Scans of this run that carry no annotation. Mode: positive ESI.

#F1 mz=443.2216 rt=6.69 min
# very strong (> 50 %)
177.0879
# medium (5–20 %)
69.0446 / 178.0912
# weak (≤ 5 %)
96.0551 / 123.0670 / 207.0980 / 221.1130

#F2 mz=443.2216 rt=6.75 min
# very strong (> 50 %)
177.0879
# medium (5–20 %)
69.0444 / 178.0913
# weak (≤ 5 %)
96.0551 / 121.0499 / 148.0610 / 221.1137

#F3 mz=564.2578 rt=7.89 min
# very strong (> 50 %)
283.2374
# medium (5–20 %)
55.0176 / 208.1694 / 213.1226 / 265.2269 / 284.2411 / 295.2370 / 311.2323 / 391.2073 / 392.2111

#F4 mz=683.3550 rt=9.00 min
# very strong (> 50 %)
337.1577
# medium (5–20 %)
338.1623 / 369.1835
# weak (≤ 5 %)
69.0671 / 70.0110 / 98.0646 / 119.0380 / 121.0489 / 221.0813 / 254.0472

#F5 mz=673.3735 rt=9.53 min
# very strong (> 50 %)
177.0880
# strong (20–50 %)
207.0985
# medium (5–20 %)
178.0912
# weak (≤ 5 %)
208.1016 / 253.1407

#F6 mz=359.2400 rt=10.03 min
# very strong (> 50 %)
58.9927 / 105.0682 / 116.9301 / 121.0498 / 162.0909 / 201.9273 / 317.0989
# strong (20–50 %)
98.0951 / 108.0806 / 202.0773

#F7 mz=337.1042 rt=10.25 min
# very strong (> 50 %)
55.0532 / 56.9650 / 69.0680 / 80.0471 / 81.0606 / 95.0844 / 105.0325 / 109.0891 / 153.0995 / 248.8287

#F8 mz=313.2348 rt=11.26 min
# very strong (> 50 %)
55.0549 / 57.0693 / 65.0364 / 77.0381 / 103.0535 / 112.0196 / 130.8863 / 165.0698 / 171.8668 / 181.0985

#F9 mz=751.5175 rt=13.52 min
# very strong (> 50 %)
751.5165
# weak (≤ 5 %)
569.3107

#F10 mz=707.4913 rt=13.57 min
# very strong (> 50 %)
707.4908
# weak (≤ 5 %)
525.2874

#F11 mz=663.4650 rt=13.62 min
# very strong (> 50 %)
663.4645
# weak (≤ 5 %)
57.0699 / 327.0761 / 383.1400 / 384.1434 / 439.2021 / 440.2058 / 481.2597 / 482.2641 / 495.2631

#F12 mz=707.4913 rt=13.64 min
# very strong (> 50 %)
707.4899
# weak (≤ 5 %)
112.0194 / 158.9627 / 177.9450 / 180.1197 / 216.0844 / 287.1073 / 394.0916 / 409.2133 / 525.2863

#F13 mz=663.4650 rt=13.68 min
# very strong (> 50 %)
663.4641
# weak (≤ 5 %)
57.0694 / 327.0771 / 383.1390 / 384.1446 / 439.2018 / 440.2047 / 481.2592 / 495.2646 / 496.2648

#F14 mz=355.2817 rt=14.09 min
# very strong (> 50 %)
51.9402 / 67.0533 / 79.0532 / 83.0828 / 121.8836 / 122.0938 / 155.0145 / 196.1370 / 282.1027 / 355.2767

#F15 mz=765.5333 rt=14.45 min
# very strong (> 50 %)
765.5329
# weak (≤ 5 %)
102.1282 / 569.3114

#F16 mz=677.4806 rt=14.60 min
# very strong (> 50 %)
677.4796
# weak (≤ 5 %)
481.2607

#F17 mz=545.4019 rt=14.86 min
# very strong (> 50 %)
545.4010
# strong (20–50 %)
293.1782
# medium (5–20 %)
349.1825
# weak (≤ 5 %)
56.9641 / 83.0162 / 90.9757 / 91.0531 / 97.9680 / 137.0640 / 294.1806

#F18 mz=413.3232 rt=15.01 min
# very strong (> 50 %)
57.0704 / 70.0711 / 82.0236 / 91.0552 / 112.0169 / 122.0230 / 165.8718 / 217.1050 / 218.8691 / 413.3222

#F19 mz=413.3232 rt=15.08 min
# very strong (> 50 %)
58.0629 / 69.0331 / 69.0700 / 81.0699 / 90.9735 / 91.0527 / 133.1030 / 138.0527 / 243.1943 / 369.3301

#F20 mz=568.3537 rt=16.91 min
# very strong (> 50 %)
568.3552
# medium (5–20 %)
87.0432 / 89.0598 / 121.0529 / 183.0969 / 187.1167 / 203.1793 / 305.1514 / 326.1783 / 421.8655

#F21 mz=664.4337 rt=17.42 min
# very strong (> 50 %)
237.0884 / 530.3230
# strong (20–50 %)
164.0681 / 238.0915 / 531.3252
# medium (5–20 %)
81.0177 / 273.2191 / 440.2056 / 502.3260 / 545.3435

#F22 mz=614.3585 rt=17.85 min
# very strong (> 50 %)
165.0986 / 220.0036
# strong (20–50 %)
614.3572
# medium (5–20 %)
90.9766 / 91.0560 / 219.0195 / 221.0071 / 261.0289 / 344.0991 / 390.1064

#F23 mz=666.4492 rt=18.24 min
# very strong (> 50 %)
237.0881
# strong (20–50 %)
164.0681 / 532.3391 / 533.3414
# medium (5–20 %)
90.9763 / 102.1279 / 238.0910 / 275.2339 / 504.3445 / 547.3642

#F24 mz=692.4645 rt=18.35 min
# very strong (> 50 %)
237.0882
# strong (20–50 %)
164.0679 / 238.0916 / 558.3538 / 559.3568
# medium (5–20 %)
81.0181 / 301.2501 / 530.3597 / 573.3773 / 574.3817

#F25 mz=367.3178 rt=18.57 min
# very strong (> 50 %)
165.9773 / 166.9856
# medium (5–20 %)
57.0690 / 59.0315 / 77.0416 / 91.0543 / 123.0144 / 167.9871 / 168.9798 / 199.9636

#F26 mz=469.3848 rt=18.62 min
# very strong (> 50 %)
57.0320 / 91.0526 / 93.0674 / 105.0690 / 125.0854 / 142.0663 / 225.9484 / 231.0778 / 279.8986 / 455.2451

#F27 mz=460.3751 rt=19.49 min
# very strong (> 50 %)
90.9764
# strong (20–50 %)
121.0496
# medium (5–20 %)
58.0631 / 60.0787 / 64.9755 / 69.0694 / 175.1103 / 205.1193 / 267.0656 / 280.2651

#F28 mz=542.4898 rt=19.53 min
# very strong (> 50 %)
102.1287 / 135.0025 / 266.2828 / 279.2848
# strong (20–50 %)
64.9768 / 79.0533 / 82.0649 / 203.1055 / 278.2838 / 542.4858

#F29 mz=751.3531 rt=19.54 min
# very strong (> 50 %)
302.0929 / 751.3519
# strong (20–50 %)
481.0961
# medium (5–20 %)
80.9476 / 220.0031 / 285.0667 / 303.0949 / 304.0853 / 482.0971 / 527.1030

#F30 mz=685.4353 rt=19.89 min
# very strong (> 50 %)
685.4346
# weak (≤ 5 %)
90.9761 / 101.0688 / 102.1271 / 109.0986 / 121.0499 / 122.0953 / 227.1262 / 233.0136 / 265.2271

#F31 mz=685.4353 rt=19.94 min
# very strong (> 50 %)
685.4340
# weak (≤ 5 %)
73.0462 / 121.0498

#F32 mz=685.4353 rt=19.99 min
# very strong (> 50 %)
685.4343
# weak (≤ 5 %)
90.9762 / 94.0362 / 102.1273 / 122.0962

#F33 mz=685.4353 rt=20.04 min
# very strong (> 50 %)
685.4335
# weak (≤ 5 %)
90.9762 / 101.0692 / 102.1266 / 121.0503 / 122.0943 / 135.1128 / 407.1759

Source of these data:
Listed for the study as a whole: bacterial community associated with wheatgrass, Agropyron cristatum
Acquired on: Agilent iFunnel 6550 Q-ToF LC/MS System
Study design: Time-course study of the metabolic stability of control and wheatgrass-associated mixed microbial cultures.
Sample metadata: material: mixed microbial culture
Data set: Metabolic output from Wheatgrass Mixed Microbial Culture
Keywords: stability, MMC
Repository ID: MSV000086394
